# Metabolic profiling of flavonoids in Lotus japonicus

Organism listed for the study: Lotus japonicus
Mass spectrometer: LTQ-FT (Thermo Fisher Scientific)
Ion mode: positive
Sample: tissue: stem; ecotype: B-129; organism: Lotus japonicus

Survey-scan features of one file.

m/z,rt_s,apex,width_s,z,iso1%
688.2417,2594,1.6e4,13,-,-
1042.3912,2595,2.5e4,12,1,73
378.0350,2596,6.3e4,6,1,20
271.1878,2596,2.5e4,4,-,-
562.8429,2596,1.7e4,18,-,-
1087.5270,2597,1.9e4,3,-,-
266.2323,2598,5.2e4,8,-,-
249.2058,2598,4.6e4,5,-,-
633.3997,2598,1.9e4,13,-,-
929.5106,2599,5.7e4,14,-,-
783.4527,2599,4.6e4,15,1,56
753.4783,2599,2.1e4,12,1,55
1111.5416,2599,2.0e4,9,-,-
546.0339,2599,1.6e4,9,-,-
615.3891,2600,2.5e4,13,-,-
841.2907,2600,2.1e4,10,-,-
1073.5525,2600,1.7e4,11,-,-
1102.5506,2600,1.1e5,4,-,-
439.3570,2601,3.3e4,15,-,-
271.1879,2601,3.1e4,13,-,-
1110.5368,2601,1.9e4,13,2,123
380.0363,2601,7.4e4,3,-,-
1114.5486,2601,6.3e4,20,-,-
378.0351,2602,6.8e4,12,-,-
249.2059,2602,4.5e4,7,-,-
477.1028,2602,4.2e4,10,1,25
930.5141,2602,3.6e4,11,-,-
1102.6614,2602,7.2e4,2,-,-
1094.0681,2602,3.2e4,2,-,-
740.6895,2602,2.2e4,3,-,-
266.2325,2603,4.9e4,7,1,16
1100.0772,2603,4.0e4,11,2,115
765.4420,2603,3.2e4,13,-,-
1109.0911,2603,2.5e4,17,2,105
597.3785,2603,2.2e4,13,-,-
1103.0561,2604,4.9e4,14,2,140
363.8590,2604,4.9e4,7,3,62
363.8533,2604,4.8e4,13,3,51
941.5106,2604,4.3e4,16,1,55
1223.6056,2604,3.9e4,14,1,71
1108.5897,2604,3.1e4,16,-,-
380.0319,2604,2.4e4,6,-,-
449.1077,2604,2.0e4,12,-,-
272.8896,2604,1.8e4,14,-,-
813.4631,2605,8.3e4,13,-,-
272.8927,2605,1.6e4,8,-,-
1105.2079,2606,3.2e4,4,-,-
545.7745,2606,1.0e5,15,2,56
945.4764,2606,3.3e4,13,-,-
959.4915,2606,2.7e4,14,1,52
472.7535,2606,2.5e4,11,-,-
364.1875,2606,2.4e4,15,-,-
479.7614,2606,2.3e4,13,-,-
272.8913,2606,1.9e4,10,-,-
741.0284,2606,1.7e4,7,-,-
1237.6215,2607,5.1e4,14,1,64
814.4665,2607,3.6e4,13,-,-
249.2059,2608,4.6e4,5,-,-
1115.5513,2608,2.3e4,20,-,-
546.7782,2608,1.8e4,14,-,-
363.8597,2609,4.4e4,6,-,-
380.0321,2609,2.6e4,17,-,-
235.1804,2611,1.7e4,10,-,-
1114.5165,2611,6.0e4,3,-,-
1103.6676,2611,4.7e4,4,-,-
661.1754,2611,2.1e4,10,-,-
271.1879,2612,2.6e4,8,-,-
1125.6444,2612,1.9e4,6,1,41
714.1965,2612,1.7e4,5,-,-
378.0350,2613,7.6e4,15,-,-
1305.4702,2613,3.2e4,12,-,-
521.1649,2613,2.2e4,9,1,23
1410.4137,2614,9.6e4,10,1,77
376.0380,2614,7.8e4,72,-,-
357.1125,2614,7.3e4,14,-,-
357.1091,2614,3.9e4,12,2,28
715.2105,2614,3.2e4,13,-,-
751.1168,2614,2.3e4,11,-,-
238.0768,2614,1.9e4,10,-,-
459.2224,2615,3.2e4,11,-,-
1306.4743,2615,2.5e4,9,1,48
1415.3696,2615,2.1e4,7,-,-
716.1679,2615,8.5e4,3,-,-
1158.5107,2616,1.8e4,11,-,-
697.1811,2616,1.7e4,12,-,-
720.1823,2617,4.3e4,11,-,-
735.1535,2617,2.1e4,9,-,-
759.1112,2617,2.7e4,12,-,-
816.9648,2617,2.5e4,3,-,-
1159.0118,2618,2.0e4,13,2,79
1101.6550,2618,2.4e4,7,-,-
520.2023,2619,2.0e4,10,-,-
1423.6374,2619,1.9e4,13,1,78
712.3225,2619,1.7e4,12,1,27
782.3803,2620,1.9e4,20,1,55
814.9675,2621,2.2e4,3,-,-
1105.7028,2621,2.1e4,5,-,-
1106.5455,2621,2.5e4,45,-,-
487.2149,2622,2.6e4,10,-,-
1126.6413,2623,3.3e4,3,-,-
816.9671,2623,2.5e4,3,-,-
1205.5576,2623,7.3e4,18,1,63
1121.5731,2623,7.0e4,10,1,61
249.2059,2623,4.6e4,18,-,-
973.4998,2624,6.4e4,12,1,47
482.2595,2624,5.8e4,10,1,22
562.3338,2624,2.0e4,29,-,-
380.0320,2624,1.9e4,6,-,-
567.7763,2624,1.9e4,8,2,61
1158.5363,2625,2.1e4,9,1,33
1157.5345,2626,2.3e4,12,-,-
1120.5573,2627,4.3e4,3,-,-
1119.5584,2627,1.9e4,5,-,-
567.7772,2627,1.7e4,4,-,-
378.0349,2628,5.9e4,4,-,-
1077.5475,2629,2.4e4,9,1,45
1127.6951,2629,1.9e4,3,-,-
266.2324,2630,4.9e4,18,-,-
1105.5422,2630,3.6e4,46,-,-
235.1803,2630,1.7e4,9,-,-
271.1878,2632,2.0e4,6,-,-
816.9619,2633,3.3e4,3,-,-
611.2883,2633,2.1e4,8,-,-
1225.5747,2636,2.7e4,10,1,29
1223.5681,2637,1.0e5,11,-,-
271.1878,2638,2.1e4,8,-,-
814.9685,2639,2.7e4,5,-,-
1224.5714,2639,5.9e4,12,-,-
802.2914,2640,2.1e4,10,1,42
550.8488,2641,2.2e4,202,-,-
816.9678,2643,3.2e4,4,-,-
520.2022,2644,2.6e4,11,-,-
271.1878,2645,2.0e4,4,-,-
1103.5597,2645,5.0e4,3,-,-
235.1803,2647,1.7e4,5,-,-
910.3337,2648,2.6e4,17,-,-
380.0321,2648,2.3e4,20,-,-
207.1603,2648,8.9e4,4,-,-
1247.6057,2648,1.9e4,9,1,64
551.3461,2649,3.8e4,3,-,-
1139.6092,2649,3.5e4,4,-,-
665.2815,2649,7.5e4,13,1,47
376.0380,2649,6.8e4,20,-,-
560.2336,2649,5.4e4,11,1,24
266.2323,2649,5.3e4,7,-,-
249.2059,2649,3.9e4,6,-,-
1324.6246,2652,5.3e4,12,1,44
1104.7082,2653,4.7e4,3,-,-
610.2704,2654,7.6e4,5,-,-
818.9642,2654,2.2e4,4,-,-
1323.6214,2654,8.6e4,11,-,-
1158.4024,2654,2.8e4,12,1,56
474.2333,2654,2.3e4,10,-,-
1046.3369,2654,1.8e4,16,-,-
603.7880,2654,1.8e4,16,1,41
1075.3437,2655,9.9e4,18,1,52
1077.5471,2655,3.0e4,9,1,50
604.2906,2655,2.2e4,15,-,-
943.5258,2656,2.6e4,11,1,63
1232.3850,2656,2.5e4,13,1,54
271.1877,2656,2.0e4,4,-,-
1126.6430,2656,4.1e4,2,-,-
551.3407,2656,2.4e4,4,-,-
897.2813,2657,3.1e4,27,-,-
561.8321,2657,2.9e4,75,-,-
380.0320,2657,2.2e4,8,-,-
564.1966,2657,2.0e4,32,2,65
547.1448,2658,7.1e4,13,-,-
249.2058,2658,4.9e4,8,1,16
1077.3500,2658,1.7e4,19,-,-
1229.5537,2658,3.2e4,10,1,67
604.2810,2659,2.2e4,4,-,-
1133.3470,2660,5.0e4,32,1,61
266.2324,2660,4.7e4,9,-,-
1045.3337,2660,3.0e4,19,-,-
548.1479,2660,1.7e4,9,-,-
271.1878,2661,2.5e4,5,-,-
1101.6545,2661,2.4e4,16,-,-
1127.3986,2661,1.8e4,4,-,-
285.1199,2662,1.7e4,12,-,-
820.9795,2662,1.7e4,6,-,-
610.2755,2662,5.9e4,4,-,-
1251.6355,2662,5.4e4,12,1,69
1161.4855,2662,2.2e4,11,1,60
816.9657,2663,4.3e4,4,-,-
1253.6163,2663,3.0e4,11,1,64
575.1795,2664,5.6e4,5,-,-
380.0323,2664,5.0e4,15,-,-
575.1945,2664,4.2e4,13,1,25
271.1877,2664,2.2e4,4,-,-
959.5207,2664,1.7e4,22,-,-
1133.3094,2665,2.9e4,6,-,-
700.2446,2665,8.1e4,11,1,35
1121.5726,2666,3.9e4,12,1,64
683.2181,2666,3.8e4,10,1,36
611.2890,2668,3.4e4,3,-,-
266.2324,2668,4.5e4,9,-,-
560.2337,2668,4.2e4,11,1,27
271.1878,2668,2.2e4,4,-,-
1126.6440,2670,2.8e4,5,-,-
